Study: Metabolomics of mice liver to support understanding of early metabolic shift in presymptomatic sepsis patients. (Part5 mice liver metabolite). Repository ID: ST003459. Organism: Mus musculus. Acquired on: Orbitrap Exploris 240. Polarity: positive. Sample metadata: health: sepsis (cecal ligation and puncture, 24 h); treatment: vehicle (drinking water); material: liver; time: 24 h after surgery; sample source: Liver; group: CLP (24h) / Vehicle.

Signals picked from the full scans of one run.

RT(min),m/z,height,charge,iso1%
7.16,675.467,1.0e6,-,-
7.16,675.566,9.7e5,-,-
7.17,358.270,2.3e6,-,-
7.17,777.310,9.7e5,-,-
7.17,699.880,9.5e5,-,-
7.18,209.201,6.2e6,1,13
7.18,699.779,1.1e6,-,-
7.18,777.421,1.1e6,-,-
7.20,789.986,2.6e6,-,-
7.20,711.188,2.6e6,-,-
7.20,710.987,2.5e6,-,-
7.20,789.763,2.0e6,3,144
7.20,710.887,1.7e6,2,67
7.20,840.227,1.4e6,2,62
7.20,790.320,1.2e6,-,-
7.20,799.461,1.1e6,3,113
7.20,672.584,1.1e6,-,-
7.20,672.383,1.1e6,-,-
7.20,711.489,1.0e6,-,-
7.21,588.830,3.8e6,2,64
7.21,711.088,2.7e6,-,-
7.21,789.874,2.5e6,3,77
7.21,711.288,2.2e6,-,-
7.21,710.787,1.3e6,-,-
7.21,840.479,1.3e6,-,-
7.21,789.651,1.1e6,-,-
7.21,857.986,9.4e5,2,68
7.22,218.211,4.7e6,-,-
7.22,251.185,2.1e6,1,14
7.22,686.792,1.0e6,-,-
7.23,293.186,2.3e6,-,-
7.24,827.978,3.4e6,-,-
7.24,827.811,2.3e6,3,137
7.24,828.312,2.2e6,-,-
7.24,709.840,2.1e6,-,-
7.24,709.983,1.7e6,-,-
7.24,710.126,1.2e6,-,-
7.24,709.696,1.2e6,-,-
7.24,199.094,1.1e6,-,-
7.24,177.112,1.1e6,-,-
7.24,103.039,1.1e6,-,-
7.25,183.078,2.9e6,-,-
7.25,830.313,1.1e6,3,86
7.25,155.047,1.1e6,-,-
7.25,830.147,9.7e5,3,115
7.27,161.096,3.0e6,1,12
7.27,88.021,1.1e6,-,-
7.28,231.207,2.0e6,-,-
7.28,211.094,1.7e6,-,-
7.31,367.238,1.9e6,-,-
7.32,107.070,6.1e6,-,-
7.33,163.133,1.3e7,-,-
7.33,89.060,3.9e6,-,-
7.33,227.125,1.8e6,-,-
7.33,172.133,1.7e6,-,-
7.33,101.096,1.4e6,-,-
7.33,155.107,9.6e5,-,-
7.36,734.468,1.2e6,-,-
7.36,734.717,9.4e5,-,-
7.37,783.568,2.4e6,-,-
7.37,839.535,1.9e6,-,-
7.37,783.432,1.8e6,-,-
7.37,839.320,1.3e6,-,-
7.37,734.593,1.3e6,-,-
7.37,903.959,1.2e6,-,-
7.37,734.531,1.2e6,-,-
7.37,903.880,1.2e6,-,-
7.37,839.464,1.1e6,-,-
7.37,839.250,1.1e6,2,67
7.37,783.367,1.0e6,-,-
7.38,171.149,2.5e7,1,9
7.38,322.210,3.9e6,-,-
7.38,300.228,3.2e6,-,-
7.38,255.207,2.5e6,-,-
7.38,734.782,1.4e6,-,-
7.38,89.071,1.4e6,-,-
7.39,200.165,5.3e6,-,-
7.39,254.173,2.6e6,-,-
7.39,183.138,1.2e6,-,-
7.39,774.425,1.1e6,-,-
7.39,207.159,9.8e5,-,-
7.41,774.672,2.5e6,-,-
7.41,885.339,1.9e6,-,-
7.41,885.054,1.7e6,-,-
7.41,884.908,1.2e6,-,-
7.41,885.194,1.1e6,-,-
7.41,775.049,1.0e6,-,-
7.41,885.481,9.8e5,-,-
7.41,688.822,9.5e5,-,-
7.41,95.085,9.3e5,-,-
7.42,805.189,9.5e5,-,-
7.43,804.939,1.7e6,-,-
7.43,805.063,1.1e6,-,-
7.46,826.899,1.0e6,-,-
7.47,202.078,2.0e6,-,-
7.47,746.813,1.5e6,-,-
7.47,309.227,1.1e6,-,-
7.47,925.725,9.8e5,-,-
7.48,798.214,2.0e6,-,-
7.48,798.280,1.8e6,-,-
7.50,771.036,4.9e6,-,-
7.50,770.836,4.1e6,-,-
7.50,771.237,2.8e6,-,-
7.50,642.531,2.7e6,3,89
7.50,642.698,2.5e6,3,70
7.50,771.436,1.4e6,-,-
7.54,187.126,9.6e6,-,-
7.56,212.165,1.2e6,-,-
7.57,214.090,4.1e6,-,-
7.57,158.027,1.0e6,-,-
7.57,236.072,9.3e5,-,-
7.58,214.180,1.9e6,-,-
7.60,364.197,7.3e6,1,15
7.60,369.152,3.7e6,-,-
7.60,287.149,1.9e6,-,-
7.60,347.170,1.2e6,-,-
7.60,159.065,9.7e5,-,-
7.62,203.128,1.2e6,-,-
7.63,181.122,1.2e6,-,-
7.65,246.243,5.8e6,-,-
7.65,381.254,1.1e6,-,-
7.66,683.545,2.5e6,-,-
7.66,87.044,2.2e6,-,-
7.66,820.052,2.0e6,-,-
7.66,819.851,1.7e6,-,-
7.66,683.378,1.7e6,3,97
7.66,820.254,1.5e6,-,-
7.66,683.879,1.2e6,-,-
7.66,205.143,1.2e6,-,-
7.66,820.454,1.0e6,-,-
7.66,223.133,1.0e6,-,-
7.67,332.161,2.2e6,-,-
7.67,257.222,1.2e6,-,-
7.71,259.238,1.5e6,-,-
7.72,226.180,1.3e7,1,14
7.72,244.191,4.8e6,-,-
7.72,266.173,3.3e6,-,-
7.72,217.122,9.9e5,-,-
7.73,251.128,1.6e6,-,-
7.73,299.062,9.8e5,-,-
7.74,233.117,1.7e6,-,-
7.74,378.212,1.1e6,-,-
7.74,495.224,1.1e6,-,-
7.76,228.196,6.8e7,1,14
7.76,250.178,2.3e7,1,13
7.76,282.204,2.1e7,1,15
7.76,163.112,1.7e7,1,12
7.76,211.169,6.0e6,1,14
7.76,193.159,5.6e6,1,15
7.76,175.148,3.5e6,1,14
7.76,135.080,2.5e6,-,-
7.76,229.180,2.3e6,-,-
7.76,266.152,2.2e6,-,-
7.76,298.178,1.4e6,-,-
7.76,249.148,1.4e6,-,-
7.76,107.049,1.4e6,-,-
7.76,243.195,1.2e6,-,-
7.76,177.055,9.9e5,-,-
7.76,242.211,9.5e5,-,-
7.77,109.101,1.3e6,-,-
7.83,87.080,2.4e7,-,-
7.83,223.064,1.9e7,-,-
7.83,263.056,3.5e6,-,-
7.83,224.062,2.4e6,-,-
7.83,225.061,2.1e6,-,-
7.83,448.218,1.6e6,-,-
7.85,265.104,9.7e5,-,-
7.86,158.154,5.0e6,1,9
7.86,189.073,1.3e6,-,-
7.88,327.008,1.7e7,1,11
7.88,251.000,5.8e6,-,-
7.88,331.002,5.3e6,-,-
7.88,252.997,3.6e6,-,-
7.88,174.992,1.4e6,-,-
7.88,534.255,1.1e6,-,-
7.89,87.080,2.8e7,-,-
7.92,393.286,7.4e6,1,23
7.92,376.260,2.6e6,-,-
7.97,225.149,1.6e6,-,-
7.98,87.080,3.0e7,1,6
7.98,73.065,8.5e6,-,-
7.98,239.162,5.6e6,1,13
7.98,83.086,5.3e6,-,-
7.98,199.169,4.3e6,1,14
7.98,81.070,1.2e6,-,-
7.98,139.148,1.2e6,-,-
7.99,339.345,2.2e6,1,13
8.00,360.324,3.0e6,1,24
8.00,209.154,1.2e6,-,-
8.01,225.196,1.2e6,-,-
8.03,274.274,3.3e7,1,17
8.03,338.342,9.9e6,-,-
8.03,72.081,5.2e6,-,-
8.08,415.212,1.5e7,1,25
8.08,432.238,8.9e6,1,26
8.08,249.206,1.6e6,1,15
8.08,302.269,1.3e6,-,-
8.12,287.269,8.6e6,1,17
8.13,87.080,2.7e7,-,-
8.13,231.159,3.2e6,1,14
8.13,171.102,2.2e6,-,-
8.15,288.290,3.6e6,1,18
8.15,227.164,1.9e6,1,14
8.15,209.154,1.5e6,1,14
8.16,191.143,2.8e6,1,14
8.16,256.227,2.8e6,1,17
8.16,221.117,1.3e6,-,-
8.16,278.209,1.1e6,1,20
8.16,277.180,1.0e6,-,-
8.16,290.269,9.6e5,-,-
8.17,101.096,5.9e6,-,-
8.17,172.170,2.1e6,-,-
8.19,87.080,2.7e7,-,-
8.21,251.070,3.1e6,1,19
8.21,347.125,1.3e6,1,22
8.22,279.102,1.3e7,1,20
8.24,149.023,1.4e6,-,-
8.25,101.096,6.3e6,-,-
8.25,623.388,1.3e6,1,30
8.25,601.876,1.0e6,-,-
8.25,239.162,9.6e5,-,-
8.27,325.143,5.6e6,1,20
8.27,579.361,1.8e6,1,26
8.27,111.117,9.8e5,-,-
8.28,223.064,5.0e6,-,-
8.28,297.082,2.3e6,-,-
8.28,513.322,1.8e6,2,51
8.28,469.296,1.1e6,-,-
8.28,315.093,1.0e6,-,-
8.29,87.081,2.6e7,-,-
8.29,288.290,1.6e6,1,16
8.32,667.414,9.4e5,2,71
8.33,101.096,5.7e6,-,-
8.33,623.388,2.3e6,2,65
8.33,645.401,1.3e6,2,88
8.34,579.361,3.2e6,2,62
8.34,601.375,2.7e6,2,75
8.34,249.183,9.8e5,-,-
8.34,209.190,9.8e5,-,-
8.34,191.179,9.5e5,-,-
8.35,513.322,3.5e6,2,62
8.35,557.348,3.4e6,2,61
8.35,535.335,3.4e6,2,62
8.35,327.078,2.4e6,1,18
8.36,491.309,3.1e6,2,55
8.36,469.296,2.8e6,2,55
8.36,447.283,2.0e6,2,57
8.36,294.206,1.1e6,1,18
8.37,744.453,2.0e6,1,43
8.37,788.479,1.6e6,1,55
8.37,231.159,1.5e6,1,13
8.37,425.270,1.5e6,2,48
8.37,832.505,1.2e6,1,52
8.38,656.401,2.3e6,1,33
8.38,700.427,2.1e6,1,38
8.38,612.374,1.7e6,1,35
8.38,568.348,1.3e6,1,36
8.40,309.206,1.7e6,-,-
8.40,524.322,9.3e5,1,38
8.41,87.080,2.5e7,-,-
8.41,345.275,2.9e6,1,20
8.44,101.096,5.4e6,-,-
8.44,239.164,1.8e6,1,13
8.47,324.275,3.0e6,1,18
8.48,291.196,1.1e6,1,19
8.49,343.296,3.1e6,1,21
8.52,299.162,3.1e6,1,20
8.53,161.096,3.0e6,1,14
8.53,277.180,2.6e6,1,17
8.53,354.285,2.0e6,1,18
8.53,203.107,1.6e6,1,14
8.53,221.117,1.2e6,-,-
8.62,235.169,1.1e6,1,16
8.63,302.305,4.1e6,1,16
8.65,485.811,3.9e6,-,-
8.65,503.822,1.8e6,-,-
8.67,245.175,6.1e6,1,14
8.67,115.039,4.5e6,1,6
8.67,171.102,3.1e6,1,8
8.77,73.065,7.3e6,-,-
8.77,249.185,3.4e6,1,16
8.80,435.302,1.1e7,1,23
8.80,847.614,1.0e7,1,54
8.80,359.288,6.6e6,1,24
8.80,358.282,5.3e6,-,-
8.80,540.269,1.4e6,1,37
8.80,444.362,1.3e6,1,24
8.80,467.239,1.1e6,1,44
8.80,451.276,1.0e6,1,26
8.81,430.346,2.1e8,1,28
8.81,842.659,6.6e7,1,55
8.81,377.299,2.4e7,1,27
8.81,825.632,1.7e7,1,53
8.81,101.096,5.7e6,-,-
8.81,395.309,4.8e6,1,26
8.81,93.630,2.9e6,-,-
8.81,429.340,1.8e6,-,-
8.81,93.741,1.5e6,-,-
8.81,841.653,1.2e6,-,-
8.81,485.811,1.2e6,-,-
8.81,503.822,1.1e6,-,-
8.81,213.148,1.0e6,-,-
8.82,72.081,5.5e6,-,-
8.82,202.078,2.2e6,1,14
8.82,315.301,1.8e6,1,14
8.84,371.240,1.7e7,1,21
8.84,331.248,1.2e7,1,21
8.84,149.023,3.7e6,-,-
8.84,310.310,1.4e6,1,21
8.84,257.211,1.2e6,1,20
8.86,313.143,7.5e6,1,21
8.86,91.054,3.7e6,1,9
8.86,335.125,1.3e6,1,20
8.87,205.086,5.1e6,1,14
8.88,149.023,8.5e6,1,8
8.88,279.159,6.9e6,1,18
8.88,244.227,6.2e6,1,16
8.88,163.039,1.9e6,-,-
8.88,266.209,1.3e6,1,13
8.88,301.141,1.2e6,-,-
8.92,361.222,1.8e6,1,21
8.93,259.190,4.9e6,1,15
8.94,200.201,1.1e7,1,14
8.94,389.112,2.4e6,1,29
8.94,297.082,1.9e6,-,-
8.94,222.183,1.2e6,-,-
8.94,223.064,9.7e5,-,-
8.98,149.023,1.6e7,1,9
8.98,279.159,1.3e7,1,18
8.98,205.086,1.3e7,1,13
8.98,163.039,4.1e6,1,9
8.98,301.141,3.3e6,1,16
9.01,185.117,2.3e6,1,9
9.04,271.227,1.4e6,1,17
9.05,297.204,2.7e6,1,15
9.06,191.086,2.5e6,1,15
9.06,233.190,1.1e6,-,-
9.07,366.285,1.1e7,1,20
9.07,257.211,4.0e6,1,18
9.08,371.240,7.0e7,1,20
9.08,331.248,4.5e7,1,20
9.08,349.258,1.5e7,1,19
9.08,387.214,3.9e6,1,21
9.08,380.301,1.9e6,1,21
9.10,87.080,2.8e7,-,-
9.13,200.201,1.2e6,-,-
9.14,416.367,1.4e6,1,25
9.16,485.811,1.4e6,-,-
9.18,440.268,2.5e6,1,24
9.18,336.311,2.3e6,1,18
9.18,443.205,2.0e6,1,17
9.18,421.223,1.3e6,1,20
9.18,416.268,1.0e6,-,-
9.18,319.284,9.6e5,-,-
9.21,291.253,1.2e6,1,17
9.23,273.185,1.4e6,1,22
9.24,788.037,1.1e6,-,-
9.25,101.096,5.5e6,-,-
9.26,73.065,7.4e6,-,-
9.26,399.235,3.7e6,1,23
9.26,394.280,1.1e6,1,24
9.26,834.216,1.0e6,-,-
9.27,297.204,4.8e7,1,16
9.27,257.211,2.7e7,1,16
9.27,275.222,1.9e7,1,16
9.27,460.294,3.6e6,1,24
9.27,380.337,3.6e6,1,21
9.27,571.418,2.6e6,1,34
9.27,183.174,2.5e6,1,11
9.27,313.178,2.3e6,1,16
9.27,359.243,2.1e6,1,20
9.27,746.562,1.4e6,1,16
9.27,292.248,1.3e6,-,-
9.27,788.093,1.3e6,-,-
9.27,787.982,1.3e6,-,-
9.27,746.772,9.3e5,-,-
9.28,746.510,1.3e6,-,-
9.28,465.249,1.3e6,1,18
9.28,746.457,1.2e6,-,-
9.28,487.231,1.2e6,-,-
9.29,87.080,2.8e7,-,-
9.29,251.201,3.7e6,1,15
9.29,268.227,9.8e5,-,-
9.35,424.363,3.9e6,1,25
9.35,504.320,3.1e6,1,26
9.40,101.096,5.4e6,-,-
9.40,397.271,1.1e6,1,25
9.41,87.080,2.6e7,-,-
9.41,422.311,1.8e6,1,25
9.42,468.389,4.2e6,1,30
9.42,427.267,2.6e6,1,26
9.42,548.346,1.5e6,1,27
9.44,381.298,1.1e7,1,22
9.45,359.316,6.8e6,1,25
9.45,376.342,2.2e6,-,-
9.45,341.305,2.2e6,1,25
9.46,371.327,1.1e6,1,22
9.48,485.811,1.5e6,-,-
9.49,512.416,2.8e6,1,27
9.49,631.393,1.3e6,2,66
